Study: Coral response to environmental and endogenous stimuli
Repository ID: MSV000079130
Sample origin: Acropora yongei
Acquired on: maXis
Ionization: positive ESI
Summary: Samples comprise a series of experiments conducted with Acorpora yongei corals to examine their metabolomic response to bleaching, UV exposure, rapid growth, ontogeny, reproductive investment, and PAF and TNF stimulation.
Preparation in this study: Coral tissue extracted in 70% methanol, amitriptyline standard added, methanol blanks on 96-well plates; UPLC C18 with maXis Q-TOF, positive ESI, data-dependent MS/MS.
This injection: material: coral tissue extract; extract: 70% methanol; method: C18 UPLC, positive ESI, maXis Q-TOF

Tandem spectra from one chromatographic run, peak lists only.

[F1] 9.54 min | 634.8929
mass/charge  abundance
633.387  7
631.410  9
626.385  7
603.408  9
515.484  8
515.448  6
514.486  10
501.358  9
488.787  8
418.342  8
403.321  7
393.197  7
386.193  8
381.187  8
370.883  11
362.923  8
362.847  9
357.880  10
296.934  6
294.927  6
293.862  9
287.963  8
277.141  9
265.955  8
265.141  8
263.129  12
252.875  7
245.733  7
227.875  10
226.949  100
221.160  9
163.109  7
158.997  9
158.959  22
137.102  10
90.973  12

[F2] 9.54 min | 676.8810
mass/charge  abundance
673.692  11
673.636  12
673.362  11
640.263  12
617.377  12
577.355  17
542.479  21
476.358  12
466.544  11
463.365  11
431.279  11
430.920  13
404.911  10
393.300  10
390.865  10
388.837  14
387.167  14
378.902  12
373.829  13
371.171  15
342.316  10
336.919  20
320.865  9
309.117  11
307.157  10
289.065  14
285.123  10
276.922  14
271.987  11
243.948  14
226.952  39
201.953  15
200.951  100
158.965  18
132.983  12
129.985  16

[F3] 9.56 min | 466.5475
mass/charge  abundance
464.763  26
464.519  39
463.301  41
460.461  31
447.360  38
427.248  38
396.231  39
357.821  41
317.080  34
293.143  27
284.824  48
279.153  54
273.184  52
247.061  45
243.287  31
242.287  100
197.110  57
196.094  47
189.131  41
179.102  57
171.134  35
167.009  57
158.961  58

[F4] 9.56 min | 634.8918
mass/charge  abundance
631.482  8
606.915  8
598.414  9
597.762  7
566.245  11
520.817  10
499.160  8
497.405  10
476.828  9
458.371  8
433.225  8
430.922  10
404.846  10
388.854  7
378.915  9
377.200  9
370.907  10
362.851  10
350.260  9
345.013  12
339.139  13
308.922  10
294.943  17
280.888  9
271.118  12
261.135  16
232.920  11
228.951  9
227.960  9
226.951  100
226.888  12
217.077  8
216.928  10
158.964  37
150.129  12
121.039  11

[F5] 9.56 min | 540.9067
mass/charge  abundance
539.351  6
539.319  9
539.247  10
538.597  8
537.559  11
522.608  12
455.436  9
424.242  8
389.894  8
375.320  6
363.167  9
360.797  9
337.166  9
336.158  9
327.141  10
317.200  11
311.154  13
265.962  13
265.090  12
252.866  10
243.940  7
226.948  9
203.007  4
201.950  12
200.950  100
179.102  12
173.071  11
135.000  18
132.981  7
107.962  11

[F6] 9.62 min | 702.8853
mass/charge  abundance
660.396  13
569.830  14
569.440  16
499.835  16
499.199  14
498.817  13
450.910  14
436.103  13
430.911  14
429.157  16
406.934  12
393.343  17
387.245  20
385.234  15
363.926  13
363.056  20
362.924  22
361.242  15
352.863  17
351.217  13
341.954  20
335.147  12
296.864  23
295.939  15
294.945  22
294.862  17
292.110  19
278.185  13
270.966  14
245.096  13
244.980  15
243.941  26
227.955  15
226.952  100
225.937  19
158.966  19

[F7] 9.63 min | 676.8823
mass/charge  abundance
674.551  20
674.507  13
674.360  13
673.486  12
572.769  12
526.828  15
519.854  11
486.023  10
481.392  12
474.860  11
457.348  18
455.112  13
442.305  14
434.874  17
418.374  12
408.843  14
404.925  13
393.303  16
338.918  14
337.936  11
336.986  13
336.932  31
317.068  17
312.256  14
295.132  14
294.940  11
276.276  16
270.976  14
268.945  12
265.967  12
251.973  13
242.932  14
226.950  27
216.920  10
200.956  100
158.958  16

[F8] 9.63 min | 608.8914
mass/charge  abundance
606.439  6
593.535  12
584.522  7
576.385  12
532.370  7
478.815  6
452.073  8
448.370  8
441.355  10
430.808  12
414.297  5
410.873  9
402.897  10
393.359  4
393.315  9
386.266  11
378.824  9
375.161  11
337.840  10
336.943  8
335.147  4
334.979  7
325.357  6
317.890  8
316.214  8
294.220  8
263.128  9
260.867  14
236.936  10
226.956  20
226.884  8
201.957  7
200.953  100
151.070  10
149.131  7
134.017  8

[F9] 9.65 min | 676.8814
mass/charge  abundance
673.497  11
661.215  16
640.908  15
636.748  11
570.514  8
552.837  12
537.756  16
517.429  15
486.839  12
441.309  11
430.928  11
425.040  12
407.070  15
407.030  12
404.937  11
404.909  10
403.125  10
393.299  9
390.884  9
381.152  12
376.098  11
367.178  12
336.924  46
333.833  17
299.056  20
291.230  15
270.985  14
268.960  14
262.874  12
249.153  11
243.208  15
226.950  22
218.924  12
216.929  21
200.954  100
135.012  17

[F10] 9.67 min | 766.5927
mass/charge  abundance
710.501  7
693.506  7
692.448  10
679.355  6
633.387  6
557.887  6
526.832  6
518.819  9
489.067  7
488.878  7
486.356  6
467.537  7
448.811  6
434.889  8
431.944  7
430.909  8
399.213  8
393.306  14
381.279  7
362.942  9
362.911  9
354.896  7
328.927  6
298.863  7
297.883  7
258.910  6
229.116  8
226.956  18
204.109  7
200.955  6
185.077  20
184.074  100
162.083  9
158.971  8
135.005  6
110.101  8

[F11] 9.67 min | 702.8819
mass/charge  abundance
701.363  10
660.502  9
584.468  9
534.870  11
504.879  14
485.320  14
466.548  11
439.863  16
431.915  12
431.299  12
430.923  24
430.890  12
401.834  15
377.322  13
363.920  18
362.932  40
362.847  11
359.217  15
345.903  14
318.170  12
308.909  9
295.172  12
294.945  33
294.870  16
291.902  9
270.144  12
252.972  10
252.880  15
243.943  12
226.953  100
217.113  15
216.926  12
200.946  11
158.969  14
123.115  17
90.971  12

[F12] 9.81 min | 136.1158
mass/charge  abundance
134.097  22
133.088  3
132.084  2
124.078  3
123.099  3
122.121  2
122.088  8
121.088  100
120.081  42
119.072  6
118.063  3
115.055  3
107.074  5
106.065  29
105.072  2
103.052  5
102.035  3
94.063  6
92.047  3
91.054  3
91.015  2

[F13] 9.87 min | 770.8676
mass/charge  abundance
709.522  12
682.838  13
625.859  14
587.824  11
584.490  16
566.814  14
505.410  11
498.827  14
482.351  14
477.120  16
446.914  16
437.865  11
430.912  24
430.845  12
413.890  12
387.779  14
363.930  16
362.923  24
360.903  12
354.122  18
328.897  13
298.140  12
294.938  34
294.860  12
255.939  11
239.959  11
237.149  11
227.951  16
226.950  100
208.890  11
200.955  17
185.076  18
184.071  27
106.945  12
105.951  12
104.107  21

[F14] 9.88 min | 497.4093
mass/charge  abundance
495.578  6
495.394  10
495.303  8
490.858  7
477.245  5
471.355  3
464.231  11
455.304  11
450.201  7
419.255  13
419.023  5
398.802  10
371.033  6
358.231  7
323.140  9
298.909  8
294.948  14
291.897  12
269.858  11
267.262  10
235.130  4
227.110  4
226.952  54
224.941  12
209.080  10
190.903  10
185.893  10
172.098  7
158.962  100
121.063  9
90.974  13

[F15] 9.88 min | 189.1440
mass/charge  abundance
174.133  16
174.091  11
173.107  16
160.111  7
159.096  10
155.092  5
150.122  10
149.989  13
149.117  44
148.112  21
145.071  12
144.075  11
143.073  6
136.091  8
135.100  26
134.096  100
134.071  11
133.079  12
120.077  14
116.972  8
110.092  10
101.043  10

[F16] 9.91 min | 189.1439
mass/charge  abundance
174.114  5
171.089  14
160.126  8
159.083  11
158.095  20
151.081  19
150.124  19
149.119  88
148.113  30
147.117  22
146.076  20
135.096  36
134.117  18
134.095  100
132.079  19
128.957  21
120.081  18
108.909  10

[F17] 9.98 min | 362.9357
mass/charge  abundance
361.247  20
360.261  15
359.694  19
355.964  26
347.361  9
275.197  23
235.262  11
234.168  20
232.065  29
231.059  21
230.056  17
227.957  18
226.951  21
211.209  17
210.998  20
205.176  15
180.151  26
179.143  19
158.964  100
156.989  22
148.109  27
137.145  26
122.982  14
119.087  23
117.986  28
105.863  12
90.975  33

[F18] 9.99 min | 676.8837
mass/charge  abundance
673.524  17
632.934  11
602.477  10
572.490  17
540.808  10
515.843  11
498.885  10
447.925  13
446.910  10
442.809  10
437.057  10
430.905  13
404.914  13
403.322  14
362.935  13
338.930  11
337.850  13
336.924  24
322.886  12
319.256  12
310.940  11
304.128  10
301.258  10
271.932  10
268.939  27
265.977  13
226.951  35
216.923  12
209.008  17
201.953  10
200.952  100
158.961  11
151.150  16
134.995  15
129.983  11
113.063  13

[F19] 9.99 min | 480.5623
mass/charge  abundance
441.299  71
423.238  71
421.267  90
418.828  79
418.287  81
412.252  97
355.836  65
348.293  52
347.246  94
343.116  81
302.146  61
295.825  69
281.129  89
254.283  61
251.119  58
251.085  45
244.898  63
234.018  61
209.076  61
205.008  71
193.085  73
190.920  26
132.003  79
129.987  100
107.968  74
90.977  77

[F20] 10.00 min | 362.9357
mass/charge  abundance
361.312  15
361.237  16
345.236  18
344.224  23
324.362  12
320.075  17
316.163  10
300.875  21
289.249  17
232.061  19
230.064  23
226.949  19
226.113  13
195.034  9
179.138  26
161.181  8
161.017  20
160.967  20
160.112  16
158.964  100
131.068  22
123.082  20
109.063  26
102.951  23
90.980  44

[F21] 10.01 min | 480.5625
mass/charge  abundance
478.404  38
478.278  40
477.008  23
458.313  42
445.213  17
438.236  28
421.235  28
413.231  37
346.072  38
342.778  34
312.075  41
303.872  61
292.235  49
290.937  49
263.127  51
256.293  34
254.290  51
251.120  43
243.272  61
230.936  57
228.267  42
228.126  100
226.943  47
209.083  57
203.061  54
202.160  28
191.030  49
158.962  83
135.002  52

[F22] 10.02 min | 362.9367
mass/charge  abundance
361.297  40
361.236  36
360.053  18
347.154  22
345.221  28
345.136  43
324.129  36
317.261  27
313.381  20
308.244  40
307.233  50
305.205  42
300.912  44
275.204  67
255.061  37
240.058  70
232.057  48
230.059  38
226.950  73
184.886  36
179.140  51
178.959  33
159.963  42
158.963  100
157.092  42
149.022  32
146.103  60
122.973  28
111.051  30
90.974  81

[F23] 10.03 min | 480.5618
mass/charge  abundance
478.329  69
478.238  100
478.146  27
441.299  47
414.279  23
413.332  55
350.961  41
343.135  42
318.858  51
303.115  42
278.931  69
277.155  70
270.316  86
257.300  58
255.284  64
255.163  77
217.104  53
216.923  71
200.964  73
197.157  62
197.073  55
181.151  69
179.020  66
158.963  53
127.108  63
123.117  25
123.042  99

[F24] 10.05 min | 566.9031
mass/charge  abundance
565.370  10
565.304  11
564.609  19
564.372  14
505.374  10
503.354  14
502.283  10
432.125  12
429.180  16
427.841  12
395.297  10
377.267  12
371.334  15
362.925  10
342.233  14
335.233  8
333.083  16
326.167  8
320.891  9
296.901  15
293.103  9
291.147  10
283.265  12
282.907  11
260.888  10
252.905  9
232.065  16
228.956  8
226.951  100
216.925  14
209.080  12
187.084  8
182.897  11
158.964  85
151.062  12
90.981  14

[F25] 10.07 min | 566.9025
mass/charge  abundance
564.390  9
543.533  5
539.379  6
499.347  5
497.144  5
482.276  7
479.287  7
399.196  6
396.243  8
363.012  7
362.910  7
328.341  8
314.947  5
312.895  12
295.864  7
294.939  9
288.798  5
273.072  8
252.876  6
243.937  6
243.070  8
227.954  7
227.032  7
226.951  100
225.766  4
222.907  9
221.122  6
218.920  7
208.945  7
189.123  10
176.976  9
175.944  4
175.109  8
161.798  5
158.964  38
90.982  6

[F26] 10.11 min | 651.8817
mass/charge  abundance
649.687  13
649.445  15
649.205  16
642.801  16
556.871  13
478.411  12
476.399  16
459.268  13
450.237  13
390.859  15
381.306  16
379.912  23
378.885  13
373.119  12
362.922  17
351.074  12
336.937  12
311.015  15
310.829  17
309.112  13
293.137  16
279.190  12
267.204  13
244.967  21
243.940  29
242.978  16
242.925  14
242.860  13
241.018  12
234.153  14
231.048  16
226.953  100
208.896  14
158.963  45
129.992  13
107.964  13

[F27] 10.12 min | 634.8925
mass/charge  abundance
633.390  8
632.559  10
598.871  7
574.428  5
573.541  6
555.413  5
499.399  8
488.399  5
477.375  7
439.213  5
432.913  7
419.331  8
381.303  7
370.883  8
366.907  5
362.926  6
347.256  7
316.958  6
316.922  6
308.886  8
299.197  5
294.940  7
293.769  6
280.897  6
239.972  5
233.913  7
227.955  13
226.953  100
218.965  9
218.914  9
216.926  14
191.171  7
174.952  6
158.964  9
148.035  7
129.990  8

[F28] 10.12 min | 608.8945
mass/charge  abundance
606.904  7
598.379  6
581.879  6
563.793  6
514.868  6
478.406  7
413.330  8
393.236  6
388.836  6
382.314  6
375.280  7
369.183  6
336.928  26
309.172  6
296.189  7
280.883  6
276.278  7
268.958  11
263.158  6
251.099  6
240.895  6
227.955  6
226.954  11
225.077  6
213.100  7
200.953  100
192.945  9
185.117  7
183.062  5
161.020  6
158.966  7
134.999  7
130.995  6
130.015  5
111.085  6
110.030  5

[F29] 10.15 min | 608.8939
mass/charge  abundance
606.910  7
606.415  15
605.416  8
583.523  9
577.457  6
541.229  8
540.974  12
535.066  6
517.054  7
455.084  6
393.281  7
393.202  22
391.302  16
385.185  11
378.895  11
363.285  19
362.921  6
339.172  18
337.846  14
336.933  13
303.933  12
299.085  12
287.157  10
287.022  20
283.271  16
272.963  13
269.937  11
268.947  16
243.940  15
235.891  9
226.949  19
203.063  17
201.959  14
200.952  100
180.092  12
135.006  21

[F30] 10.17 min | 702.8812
mass/charge  abundance
685.530  7
670.404  7
550.820  7
529.471  9
518.868  7
470.355  8
446.887  10
430.916  8
429.895  8
421.175  8
413.871  10
407.294  9
389.311  7
378.928  8
378.320  7
362.927  12
362.870  8
353.911  10
353.241  8
347.178  11
305.137  10
296.950  9
296.868  9
295.850  7
294.936  23
293.923  10
275.899  10
259.926  8
243.948  9
233.038  10
232.913  7
226.948  100
216.941  9
200.946  7
158.963  18
136.127  8

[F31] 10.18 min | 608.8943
mass/charge  abundance
606.439  8
605.413  10
602.468  6
538.244  8
533.384  13
493.222  9
472.191  7
417.332  6
407.182  9
394.286  7
385.195  11
378.924  8
377.249  10
362.855  8
359.874  10
336.918  11
270.976  9
268.941  12
266.975  7
265.974  17
252.871  12
249.191  7
245.077  10
239.123  11
226.950  18
221.076  10
220.104  7
216.923  16
201.952  9
201.164  9
200.950  100
198.954  13
195.962  8
158.962  24
135.003  8
129.987  10

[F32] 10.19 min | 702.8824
mass/charge  abundance
699.672  12
657.314  10
643.847  10
574.878  13
538.831  14
526.832  11
505.138  12
450.783  10
446.899  13
434.902  10
434.782  11
430.915  21
430.905  18
423.199  18
393.311  11
387.319  11
365.144  11
364.931  14
364.874  17
363.185  9
362.926  35
362.859  11
359.855  12
352.889  15
312.999  12
294.939  24
251.118  12
249.148  14
243.938  18
227.956  14
226.950  100
216.915  14
179.104  15
175.954  12
158.964  30
140.960  12

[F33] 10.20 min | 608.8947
mass/charge  abundance
607.377  9
590.575  10
589.415  10
576.379  14
539.413  10
496.818  8
431.336  8
426.818  9
408.883  8
406.231  12
395.156  10
392.266  8
378.909  10
339.071  8
336.922  9
336.843  7
333.266  11
331.191  8
320.854  13
317.908  9
313.326  11
301.087  8
299.907  6
295.217  6
289.145  8
279.145  10
270.980  12
268.938  9
265.951  8
258.907  8
226.958  17
201.952  11
200.950  100
165.161  10
158.961  8
135.001  11

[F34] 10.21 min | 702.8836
mass/charge  abundance
701.381  18
699.629  11
699.555  14
683.405  12
653.492  12
642.569  10
631.548  11
569.708  13
557.876  11
531.468  10
515.423  13
487.347  10
437.178  15
435.353  12
430.911  28
430.868  16
422.208  12
393.286  10
389.310  12
376.274  11
362.928  28
360.227  15
357.140  13
354.900  13
347.195  15
319.225  14
306.897  11
294.936  31
293.127  13
265.123  13
232.141  11
227.948  15
226.951  100
200.951  11
158.964  58
132.984  15

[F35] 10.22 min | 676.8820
mass/charge  abundance
670.816  12
643.528  13
642.952  13
617.553  11
616.485  13
612.415  12
583.851  15
565.328  11
432.985  12
430.903  16
411.251  11
407.273  12
406.851  13
403.007  11
401.849  11
394.277  12
393.305  13
385.877  11
363.210  12
353.041  13
336.926  35
320.861  15
307.218  13
307.110  13
294.940  20
245.107  15
242.940  12
227.951  17
226.953  23
201.965  17
201.064  12
200.952  100
197.974  13
195.098  11
192.085  11
135.004  11

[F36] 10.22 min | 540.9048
mass/charge  abundance
539.343  25
539.275  9
538.569  20
538.437  11
516.436  10
490.736  8
480.534  11
475.301  11
439.345  10
411.869  9
407.064  11
403.167  10
378.927  12
376.892  8
354.943  10
339.143  14
336.922  7
320.865  11
275.207  12
270.978  9
270.942  12
268.938  8
268.840  9
227.954  10
226.949  10
218.923  9
216.925  8
212.101  15
211.094  12
200.952  100
193.082  13
177.084  14
172.117  13
158.966  13
154.132  12
129.981  10

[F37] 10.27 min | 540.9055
mass/charge  abundance
539.289  11
539.257  6
538.587  13
537.574  9
521.779  6
498.381  9
474.331  5
451.299  8
418.851  9
407.287  11
407.127  9
398.936  14
388.845  10
369.256  9
349.191  8
337.070  9
336.943  13
312.042  11
311.132  10
268.943  5
253.873  9
251.014  10
226.936  6
202.949  12
201.954  10
200.951  100
198.977  11
197.976  13
184.888  9
181.019  10
178.078  11
158.965  11
135.001  14
133.983  8
129.985  11
121.021  9

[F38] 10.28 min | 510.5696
mass/charge  abundance
508.589  45
508.332  69
508.289  85
493.546  57
492.556  72
472.374  49
452.272  57
448.344  100
426.243  97
394.212  65
384.314  55
377.219  49
373.175  72
337.798  94
314.879  83
307.241  65
304.005  66
286.310  66
283.321  48
282.318  95
261.067  72
258.284  77
256.967  82
254.276  86
238.905  57
231.062  69
228.133  83
226.937  69
223.126  86
220.961  57
209.074  65
205.087  62
199.092  69
197.081  63
170.961  92
158.960  66

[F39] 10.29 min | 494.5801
mass/charge  abundance
492.734  23
492.553  83
492.380  28
477.893  27
455.296  39
452.269  45
429.274  78
405.307  49
405.178  31
397.801  78
378.279  30
364.241  46
359.219  71
337.199  58
334.799  64
316.850  55
294.935  71
294.241  36
291.085  42
270.305  64
268.268  53
242.282  55
242.035  63
239.124  52
226.948  89
216.919  49
203.049  70
193.081  66
184.888  100
178.065  46
158.968  66
132.958  55

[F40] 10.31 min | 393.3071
mass/charge  abundance
393.304  92
391.206  57
389.468  31
377.206  61
375.206  72
336.919  61
334.203  37
333.225  61
325.108  26
293.148  100
273.109  72
262.241  35
256.265  67
249.143  89
249.111  81
213.146  61
197.085  78
195.095  86
158.958  61
142.121  53
